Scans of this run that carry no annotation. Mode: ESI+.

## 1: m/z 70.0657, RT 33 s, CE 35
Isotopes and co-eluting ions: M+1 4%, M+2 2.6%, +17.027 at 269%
70.066 100
53.039 7
53.252 5
55.264 4
57.347 4
59.520 4
53.249 4
53.239 3
55.243 3
59.574 3
57.296 3
59.167 3
61.941 3

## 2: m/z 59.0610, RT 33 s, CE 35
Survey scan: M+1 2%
59.061 100
56.050 1

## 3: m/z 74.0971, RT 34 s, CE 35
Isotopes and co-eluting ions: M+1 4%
74.097 100
56.050 13
57.034 1
57.054 1

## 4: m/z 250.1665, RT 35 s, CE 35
250.166 100
191.129 24
124.087 20
223.155 20
136.087 19
138.103 18
241.988 18
233.139 18
97.077 18
179.129 18
165.114 17
207.124 17
83.061 17
112.087 16
150.103 15
126.103 15
206.129 15
110.072 15
152.118 15
177.114 15
109.076 15
205.144 14
164.119 14
205.109 14
98.072 14
193.109 14
178.098 13
151.098 13

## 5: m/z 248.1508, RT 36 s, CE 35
248.151 100
150.103 19
124.087 19
221.140 18
138.103 17
136.087 17
189.113 17
203.129 15
109.076 14
110.072 13
231.124 13
162.103 12
220.156 11
177.113 11
230.140 10
152.118 9
165.113 9
179.129 9
95.061 9
178.098 9
151.098 9
175.098 9
191.129 9
164.118 8
163.098 8
97.077 8
112.087 8
111.092 8

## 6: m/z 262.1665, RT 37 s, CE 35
262.166 100
217.145 25
235.156 23
150.103 20
163.098 19
136.087 19
109.077 18
203.130 17
162.103 16
112.087 15
124.087 15
138.103 14
192.114 14
234.172 13
245.140 12
164.119 12
123.092 12
244.156 12
122.072 12
191.130 12
56.050 11
217.109 11
151.098 11
203.093 11
175.099 11
152.119 11
180.113 11
97.077 11

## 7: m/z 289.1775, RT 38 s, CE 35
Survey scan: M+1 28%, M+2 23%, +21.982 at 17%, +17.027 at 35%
289.178 100
150.103 34
262.166 33
177.114 29
136.087 29
138.103 28
124.087 27
148.087 27
110.072 23
165.114 23
191.129 22
109.076 22
162.103 22
205.145 20
179.130 19
97.077 19
122.072 19
112.088 17
219.124 16
152.119 16
151.098 16
95.061 16
164.119 15
56.050 15
244.156 15
123.092 15
175.099 15
205.109 14

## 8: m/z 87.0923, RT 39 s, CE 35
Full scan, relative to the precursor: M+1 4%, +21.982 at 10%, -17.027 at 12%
70.066 100
87.092 71
56.050 14

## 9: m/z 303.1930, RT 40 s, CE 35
303.194 100
124.087 35
276.182 31
150.103 25
177.114 24
110.072 23
136.087 23
97.076 21
162.103 21
123.092 20
112.087 20
148.087 20
164.118 19
122.072 19
113.060 18
189.114 18
178.098 18
163.098 17
192.113 17
204.124 17
98.072 16
220.145 16
109.077 16
111.092 15
151.098 15
164.082 15
152.118 15
175.098 15

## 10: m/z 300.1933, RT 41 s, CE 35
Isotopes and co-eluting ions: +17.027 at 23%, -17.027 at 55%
300.196 100
124.087 73
110.072 64
136.087 60
273.183 58
150.103 56
189.114 54
137.082 51
163.098 51
162.102 47
203.130 45
191.130 44
109.076 44
122.072 43
149.082 41
151.098 41
256.155 41
177.114 39
176.119 38
282.171 38
164.118 37
230.140 33
273.146 32
204.125 32
272.187 31
218.141 30
176.082 29
257.139 29

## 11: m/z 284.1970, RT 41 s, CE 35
239.139 100
257.151 91
258.172 67
109.077 61
193.134 61
202.109 60
187.098 60
148.087 58
216.124 54
215.129 54
257.177 46
124.087 43
175.098 43
69.025 42
190.108 42
243.136 42
177.114 41
71.902 41
201.114 38
110.072 37
61.066 36
69.005 35
229.119 35
110.065 35
136.088 34
68.979 34
68.916 33
218.279 33

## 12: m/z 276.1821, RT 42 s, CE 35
276.182 100
249.170 29
124.087 21
136.087 19
234.186 19
110.072 17
259.155 17
138.103 16
109.077 16
258.135 15
149.083 15
176.119 14
207.124 14
112.087 13
193.109 13
178.134 13
137.083 13
163.098 13
97.077 13
189.114 13
134.072 13
231.124 12
83.061 12
216.125 12
165.114 12
122.072 12
98.072 12
205.145 11

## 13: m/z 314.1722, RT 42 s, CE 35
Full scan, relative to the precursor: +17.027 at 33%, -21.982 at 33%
314.174 100
124.087 54
122.072 40
150.103 39
149.082 38
163.098 37
136.087 37
189.114 37
165.114 36
98.072 35
287.200 32
287.162 30
190.134 30
138.103 30
215.130 29
244.156 29
286.204 28
148.087 28
192.125 26
176.118 25
164.119 25
245.176 25
110.072 24
245.140 22
109.077 21
203.130 21
97.077 21
177.113 21

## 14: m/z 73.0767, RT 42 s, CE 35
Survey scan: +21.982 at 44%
56.050 100
73.077 60
55.055 10
57.058 4

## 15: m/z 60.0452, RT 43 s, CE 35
60.045 100
54.891 2
56.956 2
52.927 2
57.017 2
52.978 2

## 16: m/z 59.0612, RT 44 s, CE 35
59.061 100
56.663 1

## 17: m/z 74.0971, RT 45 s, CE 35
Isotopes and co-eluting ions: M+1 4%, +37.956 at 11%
74.097 100
56.050 20
57.034 1
57.054 1
58.030 1
57.046 1

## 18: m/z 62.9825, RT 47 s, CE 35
62.983 100
60.381 24

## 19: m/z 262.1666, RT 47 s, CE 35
262.166 100
124.087 27
138.103 24
235.155 23
98.072 21
191.129 19
136.087 18
150.103 17
245.139 17
110.072 16
122.072 15
165.114 14
97.077 14
163.098 13
203.129 13
220.120 12
217.108 12
177.113 11
179.129 11
219.124 11
109.076 11
244.119 11
152.082 11
217.144 10
218.140 10
140.082 10
164.118 10
179.093 10

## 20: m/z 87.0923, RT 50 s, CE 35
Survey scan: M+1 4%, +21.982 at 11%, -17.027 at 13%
70.066 100
87.092 43
63.999 10
64.033 8
63.947 7

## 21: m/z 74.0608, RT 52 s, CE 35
56.050 100
74.061 79
57.054 5
57.046 3
58.030 2

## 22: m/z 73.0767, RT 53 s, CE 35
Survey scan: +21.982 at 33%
56.050 100
73.077 55
55.055 10
69.294 3
57.058 2
63.822 2
61.367 2

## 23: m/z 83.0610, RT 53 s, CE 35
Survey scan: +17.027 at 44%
83.061 100
56.050 7
57.046 6
78.976 2
67.030 2

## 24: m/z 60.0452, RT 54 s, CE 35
60.045 100
57.286 2
57.118 2
54.650 2

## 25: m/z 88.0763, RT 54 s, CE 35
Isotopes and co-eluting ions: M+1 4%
88.076 100
70.066 6
72.045 1

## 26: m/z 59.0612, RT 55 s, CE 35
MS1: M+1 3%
59.061 100
58.066 6

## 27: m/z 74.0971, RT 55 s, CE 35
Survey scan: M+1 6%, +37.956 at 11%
74.097 100
56.050 16
57.046 1
58.030 1
57.034 1
64.076 1
64.065 1
57.054 1
64.022 1
56.907 1

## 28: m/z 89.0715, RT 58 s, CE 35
72.045 100
72.082 90
70.066 90
89.072 41
55.055 37

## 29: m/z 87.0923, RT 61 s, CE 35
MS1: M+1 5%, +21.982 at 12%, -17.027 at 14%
70.066 100
87.092 49
56.050 11
56.898 9
56.924 8

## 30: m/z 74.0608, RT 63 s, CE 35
56.050 100
74.061 78
57.046 6
58.030 4
57.054 3
59.039 3
57.034 3

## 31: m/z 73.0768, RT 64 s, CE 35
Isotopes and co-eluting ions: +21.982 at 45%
56.050 100
73.077 52
55.055 16
57.058 7
59.233 3
61.654 3
59.869 3
57.046 3
57.035 2
52.992 2

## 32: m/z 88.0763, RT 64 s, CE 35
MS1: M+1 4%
88.076 100
70.066 6
72.045 2
66.999 1

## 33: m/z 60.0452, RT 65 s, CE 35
60.045 100
57.118 2

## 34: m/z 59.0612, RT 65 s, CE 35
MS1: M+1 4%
59.061 100
57.054 1

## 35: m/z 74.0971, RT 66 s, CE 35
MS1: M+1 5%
74.097 100
56.050 15
57.034 1
57.046 1
64.010 1

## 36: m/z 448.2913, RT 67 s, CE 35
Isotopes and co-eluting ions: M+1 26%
69.034 100
185.081 74
129.018 67
157.014 50
304.865 44
64.049 38
149.023 38
304.881 37
268.021 37
64.067 36
117.053 35
278.124 33
373.282 32
356.805 32
319.688 32
220.109 32
52.987 30
400.921 30
252.038 30
63.994 29
57.071 29
396.679 27

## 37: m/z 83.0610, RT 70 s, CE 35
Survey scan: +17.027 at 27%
83.061 100
57.046 8
56.050 8
57.056 4
80.072 3

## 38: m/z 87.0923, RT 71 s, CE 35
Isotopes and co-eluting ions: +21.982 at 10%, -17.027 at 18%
70.066 100
87.092 26
64.964 9
63.940 7

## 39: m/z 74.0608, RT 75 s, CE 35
56.050 100
74.061 84
61.228 5
58.030 4
57.046 3

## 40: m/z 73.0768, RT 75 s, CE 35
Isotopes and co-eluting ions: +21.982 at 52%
56.050 100
73.077 53
55.055 20
57.058 5
66.396 3
57.034 3
66.787 3
69.732 3
69.430 3
66.794 3
69.278 3
55.000 3
53.211 2

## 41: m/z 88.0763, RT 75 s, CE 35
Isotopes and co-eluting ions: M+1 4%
88.076 100
70.066 6
72.045 2
66.906 1

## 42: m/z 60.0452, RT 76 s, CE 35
60.045 100
53.999 2
55.985 2
57.059 2

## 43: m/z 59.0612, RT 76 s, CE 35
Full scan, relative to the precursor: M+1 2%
59.061 100
57.036 1

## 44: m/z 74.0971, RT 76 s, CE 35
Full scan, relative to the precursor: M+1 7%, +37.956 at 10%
74.097 100
56.050 14
57.034 1
70.022 1
58.030 1
68.903 1
60.016 1

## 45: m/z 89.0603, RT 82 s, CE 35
72.045 100
70.066 97
72.082 28
63.944 11

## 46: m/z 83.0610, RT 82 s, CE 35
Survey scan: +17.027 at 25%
83.061 100
56.050 10
57.046 8
55.055 5
63.917 4

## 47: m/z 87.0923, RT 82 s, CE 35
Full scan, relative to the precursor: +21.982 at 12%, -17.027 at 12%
70.066 100
87.092 41
76.017 9
60.991 9

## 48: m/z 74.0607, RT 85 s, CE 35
56.050 100
74.061 78
57.046 7
61.678 4
58.029 4
66.809 4
70.164 4
69.628 4
57.054 4
61.656 4
61.690 4
57.035 3
57.080 3
62.054 3

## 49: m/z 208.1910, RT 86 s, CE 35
191.093 100
165.114 89
206.125 69
110.072 68
81.071 67
83.061 58
122.072 57
149.082 53
164.082 53
138.066 51
86.100 45
190.098 44
126.067 43
112.087 42
181.145 42
72.103 41
102.092 41
191.130 37
90.070 37
68.995 37
82.068 37

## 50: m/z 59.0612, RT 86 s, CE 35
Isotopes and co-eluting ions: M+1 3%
59.061 100
58.066 3
59.087 1

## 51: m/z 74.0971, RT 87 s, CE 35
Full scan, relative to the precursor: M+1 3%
74.097 100
56.050 15
57.034 1
57.046 1
58.030 1
53.021 1
56.974 1

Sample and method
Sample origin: Bacteroides thetaiotaomicron
Instrument: Thermo Q-Exactive HF
Preparation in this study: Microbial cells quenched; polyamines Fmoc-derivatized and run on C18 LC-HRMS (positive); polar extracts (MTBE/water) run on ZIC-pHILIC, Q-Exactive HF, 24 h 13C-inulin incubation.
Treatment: 13C-labelled inulin tracer
Material: microbial cells
Method: HILIC-HRMS
Strain: ATCC 29148
Time: 24 h
Dataset: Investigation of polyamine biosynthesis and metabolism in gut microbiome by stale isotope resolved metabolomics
